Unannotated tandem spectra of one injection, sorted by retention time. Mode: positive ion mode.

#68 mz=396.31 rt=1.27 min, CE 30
283.7419	100
70.9359	40
165.1200	31
288.2509	31
100.0621	29
65.0967	29
156.1115	29
368.2233	29
350.7128	29
230.2166	29

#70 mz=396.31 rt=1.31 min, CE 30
283.7415	100
385.8681	39
70.9359	33
63.9216	32
119.1226	31
182.0885	31
62.0720	31
381.0277	31
385.8302	30
106.9056	30

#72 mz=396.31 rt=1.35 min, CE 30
283.7420	100
246.8463	56
146.9965	52
173.8622	52
50.0218	51
266.2562	51
370.2371	49
324.2613	48
105.0045	48
80.1041	47

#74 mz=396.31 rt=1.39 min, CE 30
283.7419	100
336.8758	36
289.8082	33
62.9221	29
144.0687	29
70.9358	29
198.7958	28
310.0583	28
120.1153	28
72.0556	27

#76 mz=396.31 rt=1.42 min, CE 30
283.7409	100
195.7884	69
69.9038	68
208.0138	64
213.9552	61
325.7782	61
92.9076	61
101.9194	57
339.6619	56
301.9343	56

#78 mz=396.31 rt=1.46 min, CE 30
283.7418	100
149.1120	31
310.7018	28
207.0668	27
360.3731	26
216.2250	26
267.1712	26
137.8169	26
273.8698	26
305.3619	24

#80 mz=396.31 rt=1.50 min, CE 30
283.7422	100
70.9358	39
241.7991	36
224.7532	35
266.1557	33
101.9919	33
308.1681	33
255.7319	33
51.0597	33
73.0516	32

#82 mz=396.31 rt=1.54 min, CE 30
283.7421	100
160.0797	31
67.0630	31
212.9176	30
126.9273	30
108.8493	30
232.2103	29
370.1987	28
322.2281	28
153.9094	27

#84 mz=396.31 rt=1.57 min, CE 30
283.7420	100
151.1815	64
349.2777	61
266.2527	60
138.0208	59
356.3043	58
182.1093	56
104.0670	55
391.9042	53
344.0643	52

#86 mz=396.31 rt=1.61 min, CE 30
283.7413	100
70.9357	40
124.0237	38
370.7175	34
349.4113	33
203.8121	33
192.2211	32
316.3473	32
85.0273	32
189.2283	31

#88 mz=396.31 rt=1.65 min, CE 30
283.7417	100
148.1211	56
108.0253	56
128.0431	56
317.2961	56
122.8341	55
356.9229	55
63.9065	55
326.0720	55
189.1283	53

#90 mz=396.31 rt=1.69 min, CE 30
283.7418	100
258.2765	83
135.1010	73
252.0679	73
154.9645	72
169.0964	71
199.9548	70
72.0182	69
143.0204	69
98.8572	69

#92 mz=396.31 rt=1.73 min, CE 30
283.7426	100
167.7959	49
97.9585	49
336.0979	48
195.0497	46
344.8355	45
380.9762	45
83.9434	44
262.9788	43
56.0352	41

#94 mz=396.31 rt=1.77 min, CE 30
283.7427	100
315.8095	70
56.9378	67
255.2680	65
87.9873	64
106.9828	64
211.2132	64
280.7093	60
264.0268	60
204.1436	59

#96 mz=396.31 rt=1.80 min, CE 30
283.7421	100
321.9489	35
118.0291	33
57.0160	33
87.0056	32
117.8441	31
301.3558	31
196.1291	31
129.8421	31
286.0508	30

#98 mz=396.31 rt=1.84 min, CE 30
283.7415	100
169.9683	45
82.8751	40
177.1492	39
204.1641	36
68.9696	35
261.2482	35
106.0144	33
141.9409	33
70.0348	32

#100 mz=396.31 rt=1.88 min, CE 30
283.7419	100
213.8130	34
138.9176	33
134.9480	32
303.2074	31
97.9389	29
73.1006	29
231.1047	29
84.9693	29
307.6772	29

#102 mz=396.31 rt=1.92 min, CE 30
283.7417	100
54.9835	42
182.8733	40
144.0973	39
326.8759	39
215.2334	38
65.8940	36
67.0152	35
156.8486	35
141.0894	34

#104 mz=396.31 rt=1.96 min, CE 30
283.7417	100
70.9357	36
218.8473	28
152.9112	27
361.2045	25
304.7637	24
83.9254	24
88.8794	23
78.9436	23
343.1048	22

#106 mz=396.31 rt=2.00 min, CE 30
283.7399	100
352.8264	59
82.0478	54
265.8176	54
175.9197	53
152.8124	53
79.9274	52
324.1024	51
280.1934	49
143.8408	49

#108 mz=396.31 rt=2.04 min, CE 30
283.7417	100
164.7989	30
95.9113	29
306.0168	29
70.9362	27
143.8440	27
120.8349	26
338.3736	26
157.0626	25
228.7611	25

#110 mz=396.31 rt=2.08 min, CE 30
283.7416	100
96.1348	40
119.0429	38
67.9187	35
351.0237	34
100.9447	34
386.2008	33
360.3382	33
378.6895	32
389.7455	32

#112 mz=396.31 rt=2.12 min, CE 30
283.7408	100
179.0035	40
69.0880	40
108.0415	38
235.0872	37
85.9606	36
325.8647	36
251.9439	35
320.0997	35
61.0872	35

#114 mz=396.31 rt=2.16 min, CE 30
283.7422	100
144.8176	52
65.8819	49
70.0012	47
281.8968	44
326.7254	43
259.0302	43
52.9141	42
54.8993	42
116.9608	42

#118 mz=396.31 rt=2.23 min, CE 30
283.7416	100
98.9414	38
135.1117	34
137.1788	33
65.9774	32
218.7684	31
61.0562	31
54.0223	31
112.8579	31
113.9065	30

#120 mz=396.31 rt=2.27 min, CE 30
283.7426	100
127.0075	41
132.0547	41
91.0476	39
73.0888	39
189.2298	38
380.4279	37
332.8800	37
82.0346	37
341.7350	36

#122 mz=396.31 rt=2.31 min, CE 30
283.7421	100
248.7646	73
262.2754	69
59.0654	66
52.9380	62
291.3195	61
83.0900	59
176.0578	58
302.6868	58
87.0968	58

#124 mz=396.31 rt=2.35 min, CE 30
283.7416	100
279.3259	47
107.9848	47
85.9788	42
366.2372	42
276.8043	40
137.9696	40
84.9017	39
258.7918	39
55.0340	39

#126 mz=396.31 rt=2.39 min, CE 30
283.7412	100
70.9360	32
97.8742	29
245.1180	28
92.8890	27
315.9474	25
94.9528	25
85.0222	25
312.1815	24
184.8498	24

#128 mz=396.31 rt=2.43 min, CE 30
283.7413	100
59.0015	34
358.7918	32
189.0758	31
96.9631	28
86.0819	28
364.3191	27
119.8444	27
327.7297	27
216.8851	27

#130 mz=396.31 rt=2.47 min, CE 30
283.7413	100
247.9506	52
315.2584	49
171.9682	48
101.0070	43
303.1799	43
65.0289	41
60.0310	39
170.8621	39
176.0544	38

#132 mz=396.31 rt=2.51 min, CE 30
283.7411	100
350.8243	53
342.9494	53
241.7732	52
228.7825	50
87.0331	49
370.3029	49
335.6522	47
241.0825	47
65.8966	44

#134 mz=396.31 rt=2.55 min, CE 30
283.7418	100
317.3765	70
256.2948	67
251.9470	64
253.8097	62
92.9670	60
80.0472	59
367.0645	56
50.9051	55
340.0876	55

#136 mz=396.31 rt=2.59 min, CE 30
283.7417	100
70.9361	47
288.3217	39
294.8468	37
163.0016	37
215.0914	36
358.8842	36
97.0592	36
103.1002	35
311.7151	35

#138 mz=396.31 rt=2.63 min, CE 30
283.7412	100
52.0144	68
388.2338	63
57.0251	61
344.0704	58
92.9506	58
309.3312	58
76.0133	57
90.8829	57
313.9216	56

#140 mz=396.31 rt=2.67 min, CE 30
283.7413	100
315.7750	55
192.0324	54
183.2152	50
273.1003	50
308.9818	50
338.7940	49
103.8718	49
112.0789	48
98.0179	47

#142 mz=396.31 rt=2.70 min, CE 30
283.7410	100
348.1413	75
70.9991	66
275.7968	66
314.3182	64
112.0778	63
257.0866	62
157.9782	62
193.9849	62
123.0173	61

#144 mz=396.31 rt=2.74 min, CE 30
283.7414	100
79.0514	37
348.7395	36
113.0487	34
65.0952	33
130.0468	33
122.1498	32
336.3468	32
100.0998	32
72.9161	31

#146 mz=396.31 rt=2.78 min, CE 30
283.7412	100
122.0964	45
52.9708	38
64.0428	37
105.8531	36
276.8656	35
159.9982	34
222.2012	34
119.0480	33
285.0130	33

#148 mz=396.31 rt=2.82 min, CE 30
283.7412	100
86.9294	43
208.1669	42
111.0236	42
76.9032	41
341.2227	40
144.1547	40
282.0495	40
61.9986	39
139.0367	38

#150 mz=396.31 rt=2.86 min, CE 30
283.7422	100
295.8745	62
344.1090	61
103.9337	58
298.9547	58
74.1055	58
84.1133	57
241.0810	55
149.9343	54
183.8920	52

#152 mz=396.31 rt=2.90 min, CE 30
283.7414	100
70.9359	42
297.8084	35
131.9635	32
61.0748	32
141.8689	31
78.0887	30
62.9044	29
364.7157	28
392.8358	28

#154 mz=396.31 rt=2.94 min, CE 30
283.7413	100
207.0254	33
322.1912	31
206.2566	30
209.8821	30
57.9734	30
327.9109	29
215.1261	29
130.8531	29
316.3895	29

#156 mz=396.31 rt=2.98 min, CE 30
283.7416	100
91.0557	41
240.0518	36
156.8834	36
312.3685	34
135.9805	34
149.0807	33
315.6580	33
99.0769	33
253.7444	33

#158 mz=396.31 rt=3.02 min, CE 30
283.7414	100
102.9769	52
62.9531	51
357.1237	48
101.8509	47
105.1365	47
70.0922	47
374.3201	46
272.8836	45
343.8424	45

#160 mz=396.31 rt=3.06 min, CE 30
283.7408	100
93.0920	54
315.7926	51
86.9994	48
132.1455	47
105.0743	46
200.8898	44
254.0265	44
134.9536	42
232.0655	42

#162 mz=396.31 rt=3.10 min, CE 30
283.7424	100
52.9239	52
50.0164	49
275.9860	48
326.7751	45
337.6852	44
178.1586	42
315.7923	42
111.8563	40
141.8869	38

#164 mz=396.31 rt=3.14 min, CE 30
283.7421	100
263.2835	48
103.8566	43
286.2093	42
84.0931	40
64.0153	38
177.8713	37
218.8732	37
60.0403	35
76.0787	34

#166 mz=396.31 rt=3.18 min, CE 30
283.7427	100
280.2541	46
337.2665	45
75.0593	42
353.0946	41
278.1035	41
109.0802	40
279.7203	40
315.7908	40
219.1034	39

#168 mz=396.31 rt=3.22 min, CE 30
283.7411	100
93.1124	57
190.9621	53
153.8637	46
116.8750	44
233.9262	42
124.9103	42
252.1613	41
374.7416	41
114.8751	40

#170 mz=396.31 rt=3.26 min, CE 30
283.7420	100
387.9352	42
297.8487	39
98.0239	37
350.9474	37
50.0553	36
299.0254	36
108.9933	35
246.8164	34
288.9971	34

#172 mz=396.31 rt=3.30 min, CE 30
283.7412	100
85.8799	62
105.0403	55
241.7760	54
163.7993	52
211.2253	51
111.9363	50
252.9311	50
230.7907	49
313.3378	49

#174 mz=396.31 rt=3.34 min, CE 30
283.7411	100
331.1528	42
264.2578	36
186.1266	35
193.9444	34
61.9982	33
53.0172	33
79.8790	30
119.9362	30
197.1742	29

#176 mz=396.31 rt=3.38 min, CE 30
283.7415	100
69.0282	61
236.8797	48
261.0174	48
335.4148	48
234.8606	48
129.8431	48
357.0391	47
155.8205	46
298.8644	46

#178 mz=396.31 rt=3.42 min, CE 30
283.7405	100
84.9181	51
76.9544	49
231.7587	49
111.9907	49
83.9578	49
188.9355	48
371.1335	47
122.8507	46
68.9062	45

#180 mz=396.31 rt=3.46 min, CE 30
283.7416	100
257.0541	30
77.9748	30
379.9720	29
130.0021	28
278.9571	28
103.9279	27
189.0876	27
237.2653	27
248.1662	26

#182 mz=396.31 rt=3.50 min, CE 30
283.7417	100
154.0408	83
227.9134	77
157.1194	76
196.8478	75
280.7338	73
393.3383	71
83.9174	70
132.0229	67
151.1843	66

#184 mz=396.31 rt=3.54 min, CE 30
283.7416	100
70.9359	53
329.8327	47
135.9427	43
320.1257	41
230.1750	38
97.9692	37
360.2210	37
182.9234	36
108.9418	36

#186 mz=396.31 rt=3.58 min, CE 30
283.7426	100
128.0056	51
210.1313	48
168.1447	46
195.0967	45
349.1297	44
127.8337	44
328.0966	43
345.8440	40
53.9677	40

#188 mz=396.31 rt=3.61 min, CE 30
283.7408	100
91.0498	54
91.1172	52
186.9803	49
138.1637	49
109.0319	48
76.0970	48
270.0529	47
295.7856	46
342.3996	44

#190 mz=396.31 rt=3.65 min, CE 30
369.2017	100
221.2480	99
366.2496	93
220.9161	92
289.8643	90
58.0464	89
184.9918	88
365.7578	88
329.6546	87
196.9429	87

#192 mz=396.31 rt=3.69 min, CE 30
283.7420	100
116.1023	31
208.2051	30
57.0649	29
241.7802	28
325.9549	27
93.8951	27
163.9397	26
291.8084	26
214.2277	25

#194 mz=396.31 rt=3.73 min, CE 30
283.7411	100
120.0954	59
113.8580	53
52.9547	51
313.1951	49
298.2090	49
182.1148	48
221.9657	48
232.2219	47
95.1037	46

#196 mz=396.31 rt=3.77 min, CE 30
283.7408	100
57.9259	70
62.9496	63
394.6894	62
344.1363	59
336.0911	58
152.9886	57
54.0226	56
299.1680	56
193.9709	56

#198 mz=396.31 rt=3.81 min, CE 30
283.7421	100
325.8871	51
139.0706	47
241.7854	46
274.8294	45
179.7829	45
320.9714	42
383.1029	41
268.1906	41
386.1311	40

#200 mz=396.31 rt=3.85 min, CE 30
283.7426	100
70.9193	67
358.7285	59
140.0615	56
129.1241	56
154.8427	56
351.0978	55
284.1879	51
155.8177	50
122.9507	48

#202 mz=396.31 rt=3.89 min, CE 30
283.7421	100
354.0894	52
385.0039	50
312.3165	47
357.4120	44
103.1110	44
150.0498	44
380.1113	43
60.9499	42
285.3522	41

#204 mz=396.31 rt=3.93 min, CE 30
283.7410	100
78.9519	82
376.0388	75
112.9671	74
217.8227	66
72.8979	65
290.9268	64
244.1430	62
392.2526	61
201.0227	61

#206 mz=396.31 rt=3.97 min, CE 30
283.7425	100
52.0482	40
177.0727	36
71.9137	34
279.3026	32
252.8418	32
210.9245	32
78.0113	32
253.7683	31
145.9170	29

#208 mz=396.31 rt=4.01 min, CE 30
283.7415	100
112.1236	35
113.0103	34
137.1566	31
61.0722	31
384.0876	31
88.8673	30
67.8900	30
110.9783	30
293.9508	29

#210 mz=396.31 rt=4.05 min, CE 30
283.7416	100
108.0827	31
248.9127	31
59.0298	31
211.0799	30
113.9402	29
213.8816	29
135.0174	29
72.0018	28
99.0781	28

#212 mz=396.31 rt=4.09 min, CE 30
283.7409	100
305.9555	53
174.0445	50
390.4224	49
170.0670	48
64.0145	48
93.1299	47
311.7675	47
85.9499	47
218.7872	47

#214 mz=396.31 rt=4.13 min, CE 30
283.7417	100
387.7507	33
121.9491	32
376.0670	32
58.9886	32
63.0597	31
54.0471	31
64.0472	30
54.9482	29
196.2100	29

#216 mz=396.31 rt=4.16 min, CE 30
283.7414	100
161.9865	38
335.8059	30
370.1127	29
146.9231	29
146.9310	29
357.9928	28
83.9062	28
329.2929	27
354.0840	27

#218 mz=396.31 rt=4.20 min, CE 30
283.7409	100
259.9457	63
61.0817	62
50.0100	60
358.0532	59
360.7815	58
107.0455	57
60.0885	55
215.1264	54
247.8472	53

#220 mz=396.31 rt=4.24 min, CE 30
283.7421	100
107.0931	36
116.9559	34
150.1575	34
166.9007	33
265.1288	33
254.1563	33
236.9668	33
94.0176	31
241.8082	31

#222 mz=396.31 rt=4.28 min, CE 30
283.7423	100
68.9916	50
73.9310	44
99.9992	43
114.9750	43
362.7508	43
199.2255	43
163.9413	42
189.1524	42
186.0387	40

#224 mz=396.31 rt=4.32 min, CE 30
283.7408	100
74.0833	36
372.0941	36
299.0911	36
346.8603	35
86.8935	35
172.1301	34
68.9222	34
93.9155	33
242.7772	33

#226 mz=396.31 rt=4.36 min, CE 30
283.7414	100
241.8109	58
336.1032	46
211.1087	45
243.7833	45
189.0150	45
285.7919	45
115.9242	45
69.9941	44
193.8773	43

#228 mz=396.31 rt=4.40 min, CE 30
283.7414	100
183.8875	48
58.9451	47
254.7544	46
206.2294	46
232.9201	45
120.1212	43
163.1465	43
201.8378	42
65.0713	42

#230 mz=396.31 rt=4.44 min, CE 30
283.7422	100
230.2006	54
143.1100	54
287.3043	49
316.7927	49
155.1178	49
213.7887	46
241.8058	46
268.2679	45
206.9817	45

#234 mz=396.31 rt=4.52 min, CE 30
283.7418	100
258.7092	46
276.0096	42
158.1142	39
113.8591	39
129.9357	36
283.8387	36
275.0279	36
158.0473	35
138.1711	35

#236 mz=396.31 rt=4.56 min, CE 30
283.7418	100
70.9358	36
115.9474	36
216.7855	32
98.9255	31
64.9635	30
152.0215	28
142.8956	27
216.2654	26
70.9020	26

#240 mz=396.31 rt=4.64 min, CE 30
283.7420	100
308.8597	47
219.8574	42
211.9582	40
339.8636	40
263.9959	39
281.8254	38
50.9132	38
322.2700	38
387.1201	38

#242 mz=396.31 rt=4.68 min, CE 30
283.7410	100
74.9096	75
125.1675	73
362.2880	70
91.0171	67
97.9353	66
282.8925	65
52.0097	64
78.9972	63
65.0395	61

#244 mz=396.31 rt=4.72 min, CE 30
283.7414	100
70.9361	34
199.8627	26
373.2599	26
130.0987	26
177.9270	26
148.9810	25
73.9741	25
207.1041	24
250.2808	24

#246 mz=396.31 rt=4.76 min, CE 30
283.7413	100
265.7232	51
176.7986	50
241.0759	48
238.1109	47
63.0341	47
67.9957	46
84.1040	44
156.8117	43
137.1690	42

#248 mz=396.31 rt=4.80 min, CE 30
283.7416	100
271.7240	34
285.8779	34
66.9077	34
338.3219	32
255.0413	30
94.0530	30
393.0491	28
198.0388	28
295.7487	28

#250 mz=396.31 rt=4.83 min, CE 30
283.7425	100
62.0297	81
354.3355	78
213.8752	69
213.8999	69
188.9221	67
72.9749	66
264.0664	66
334.9364	64
115.9844	63

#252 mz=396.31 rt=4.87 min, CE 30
283.7419	100
243.2137	37
188.9000	36
205.9773	29
300.0752	29
69.9543	28
90.8781	28
373.1564	28
197.8047	28
54.9700	27

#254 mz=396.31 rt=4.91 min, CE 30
283.7419	100
170.1450	40
219.8937	36
282.9310	36
144.9922	35
139.8853	34
261.9107	32
276.9172	32
172.2200	29
224.1405	28

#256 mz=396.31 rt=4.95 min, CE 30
283.7416	100
358.3570	76
68.9965	69
358.0787	66
323.2063	57
312.9616	57
64.0184	56
105.0189	56
96.8635	53
127.1671	53

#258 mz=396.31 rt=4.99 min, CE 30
283.7421	100
138.8226	41
78.8854	38
53.9817	37
247.0604	35
66.9522	35
81.0437	35
140.9632	34
84.0888	33
165.0944	32

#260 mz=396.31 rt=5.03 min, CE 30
283.7420	100
309.9797	42
78.0807	40
298.2929	39
129.9918	39
116.8723	39
319.1932	37
308.6935	36
362.8482	36
105.8858	35

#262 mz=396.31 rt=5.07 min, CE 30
283.7413	100
362.3063	50
291.1163	48
282.0800	47
150.9166	44
57.9508	44
350.8470	44
277.2683	44
108.8720	43
100.9527	43

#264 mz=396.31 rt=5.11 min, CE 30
283.7413	100
63.0568	40
70.9355	39
75.9375	39
240.2813	38
81.0785	38
370.7782	37
359.3157	37
322.3709	36
227.7572	35

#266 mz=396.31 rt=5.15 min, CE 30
283.7404	100
350.1180	56
61.0301	54
200.2501	53
240.1701	53
329.8475	52
332.9529	51
210.8710	51
135.9579	49
302.2326	49

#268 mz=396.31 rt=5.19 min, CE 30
283.7419	100
200.0164	44
153.9547	43
231.2032	43
110.0686	42
159.2098	41
128.9248	41
282.9300	40
252.2284	40
237.1394	40

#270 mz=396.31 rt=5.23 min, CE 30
283.7417	100
70.9357	42
278.3415	39
55.9946	32
340.9531	32
74.0713	31
325.9627	31
236.8782	31
111.9314	31
161.0739	30

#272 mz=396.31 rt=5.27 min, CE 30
283.7411	100
158.9074	51
308.1004	48
238.9260	47
301.1750	47
311.6694	47
71.0871	46
351.1040	46
268.7653	46
148.9947	45

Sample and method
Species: Homo sapiens
Acquired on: Thermo LTQ XL
Material: lung tissue
Method: reversed phase C18 UPLC, LTQ XL
Sample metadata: chromatography: Reversed phase; ACQUITY UPLC BEH C18 (50 x 2.1mm,1.7um)
Project: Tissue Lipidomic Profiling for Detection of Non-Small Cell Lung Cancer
